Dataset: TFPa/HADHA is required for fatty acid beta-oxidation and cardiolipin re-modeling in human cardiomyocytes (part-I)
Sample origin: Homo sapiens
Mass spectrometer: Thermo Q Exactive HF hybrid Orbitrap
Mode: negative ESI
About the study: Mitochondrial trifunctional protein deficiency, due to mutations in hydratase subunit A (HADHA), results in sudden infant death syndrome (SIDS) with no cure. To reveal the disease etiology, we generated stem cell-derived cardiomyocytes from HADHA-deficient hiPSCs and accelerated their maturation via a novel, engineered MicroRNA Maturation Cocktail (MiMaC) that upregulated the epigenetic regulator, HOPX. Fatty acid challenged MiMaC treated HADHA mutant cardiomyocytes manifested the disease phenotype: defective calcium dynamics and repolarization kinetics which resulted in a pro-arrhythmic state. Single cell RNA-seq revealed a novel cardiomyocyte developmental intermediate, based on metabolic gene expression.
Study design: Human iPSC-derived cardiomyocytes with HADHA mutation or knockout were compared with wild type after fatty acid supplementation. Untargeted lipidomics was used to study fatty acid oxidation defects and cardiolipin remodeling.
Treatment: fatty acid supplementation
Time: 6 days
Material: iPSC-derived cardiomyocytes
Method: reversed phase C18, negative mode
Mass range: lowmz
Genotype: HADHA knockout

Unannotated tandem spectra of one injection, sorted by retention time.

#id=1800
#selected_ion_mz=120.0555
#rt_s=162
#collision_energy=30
m/e	rel_int
120.0554	100
70.0990	5
79.0285	5

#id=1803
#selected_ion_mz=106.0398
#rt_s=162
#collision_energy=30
m/e	rel_int
106.0399	100
79.0292	3
80.6052	3
72.6662	3
77.4439	3
75.4327	2

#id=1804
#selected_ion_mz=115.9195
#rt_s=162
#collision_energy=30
m/e	rel_int
89.0133	100
115.9196	85
99.9247	22
101.0401	13

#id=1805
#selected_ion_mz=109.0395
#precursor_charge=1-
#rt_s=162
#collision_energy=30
m/e	rel_int
109.0393	100
82.0286	40
103.8799	9

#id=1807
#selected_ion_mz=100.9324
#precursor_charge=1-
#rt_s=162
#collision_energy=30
m/e	rel_int
100.9324	100
90.9754	1

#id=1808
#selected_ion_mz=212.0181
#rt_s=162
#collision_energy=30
m/e	rel_int
148.1122	100
146.0965	43
141.0004	33
92.0493	28
136.0427	23
156.0115	23
134.0270	5

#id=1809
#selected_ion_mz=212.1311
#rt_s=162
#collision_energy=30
m/e	rel_int
148.1122	100
146.0965	48
141.0004	33
92.0493	29
136.0425	24
156.0115	23

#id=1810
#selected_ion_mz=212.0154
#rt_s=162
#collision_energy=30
m/e	rel_int
148.1122	100
146.0964	42
92.0493	29
141.0005	27
136.0426	20
156.0113	20
212.0127	8

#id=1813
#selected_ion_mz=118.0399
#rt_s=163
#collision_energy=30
m/e	rel_int
118.0398	100
91.0290	51
100.9246	33

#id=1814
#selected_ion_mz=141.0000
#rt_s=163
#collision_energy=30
m/e	rel_int
114.0087	100
111.6924	89
120.2040	72

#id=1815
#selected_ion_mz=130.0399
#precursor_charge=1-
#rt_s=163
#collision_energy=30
m/e	rel_int
130.0398	100
89.0133	22
126.0927	9
80.8838	8

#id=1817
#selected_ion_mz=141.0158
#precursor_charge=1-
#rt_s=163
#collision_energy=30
m/e	rel_int
141.0189	100
93.2207	54
139.4956	48
106.8560	43

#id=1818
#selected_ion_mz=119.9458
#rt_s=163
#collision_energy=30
m/e	rel_int
84.0157	100
90.8950	93

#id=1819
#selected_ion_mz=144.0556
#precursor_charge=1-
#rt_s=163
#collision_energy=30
m/e	rel_int
99.9246	100
144.0559	40
95.4012	8
129.1876	8

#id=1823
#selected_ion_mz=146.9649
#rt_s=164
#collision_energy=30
m/e	rel_int
88.3490	100
98.0537	96

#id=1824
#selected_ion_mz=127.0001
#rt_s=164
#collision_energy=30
m/e	rel_int
126.9040	100

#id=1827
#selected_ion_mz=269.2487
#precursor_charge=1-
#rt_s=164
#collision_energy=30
m/e	rel_int
269.2487	100
269.2239	3
269.3173	1

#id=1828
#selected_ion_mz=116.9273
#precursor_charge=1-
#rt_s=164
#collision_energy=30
m/e	rel_int
116.9271	100
99.9246	24
90.0085	2

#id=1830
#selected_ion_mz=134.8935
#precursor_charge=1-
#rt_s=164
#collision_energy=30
m/e	rel_int
134.8936	100
91.3717	2
95.2264	2
117.7954	2
90.6747	2
77.2239	2

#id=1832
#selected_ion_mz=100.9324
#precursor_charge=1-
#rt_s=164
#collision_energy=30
m/e	rel_int
100.9323	100
74.1498	1
71.2738	1
83.2807	1

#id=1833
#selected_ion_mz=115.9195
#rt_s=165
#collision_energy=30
m/e	rel_int
89.0133	100
115.9195	63
82.7867	12
100.5148	12

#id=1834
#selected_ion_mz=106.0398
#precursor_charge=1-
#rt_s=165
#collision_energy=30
m/e	rel_int
106.0399	100
90.0864	2
77.0014	2
95.5638	2
76.6804	2

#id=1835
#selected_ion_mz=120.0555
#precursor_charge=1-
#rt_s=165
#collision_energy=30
m/e	rel_int
120.0554	100
95.0044	5

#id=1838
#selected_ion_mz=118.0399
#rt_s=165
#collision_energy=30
m/e	rel_int
118.0390	100
91.0290	64
100.9246	22

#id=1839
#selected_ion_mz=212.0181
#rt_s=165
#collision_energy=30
m/e	rel_int
148.1122	100
146.0965	51
141.0005	33
92.0494	33
156.0117	21
136.0426	21
212.0148	7

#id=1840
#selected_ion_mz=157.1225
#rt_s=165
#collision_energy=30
m/e	rel_int
157.1225	100
113.9251	81
98.9380	23
130.0400	6
89.0129	6

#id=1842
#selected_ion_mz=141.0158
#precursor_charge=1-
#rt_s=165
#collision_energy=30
m/e	rel_int
141.0196	100
133.1074	23

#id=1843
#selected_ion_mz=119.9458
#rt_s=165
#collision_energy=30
m/e	rel_int
105.9738	100
87.0213	75

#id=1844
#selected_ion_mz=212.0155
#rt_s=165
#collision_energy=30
m/e	rel_int
148.1122	100
146.0965	44
141.0004	30
92.0493	26
136.0426	21
156.0115	19

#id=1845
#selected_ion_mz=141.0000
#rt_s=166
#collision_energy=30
m/e	rel_int
81.8318	100
122.9504	98
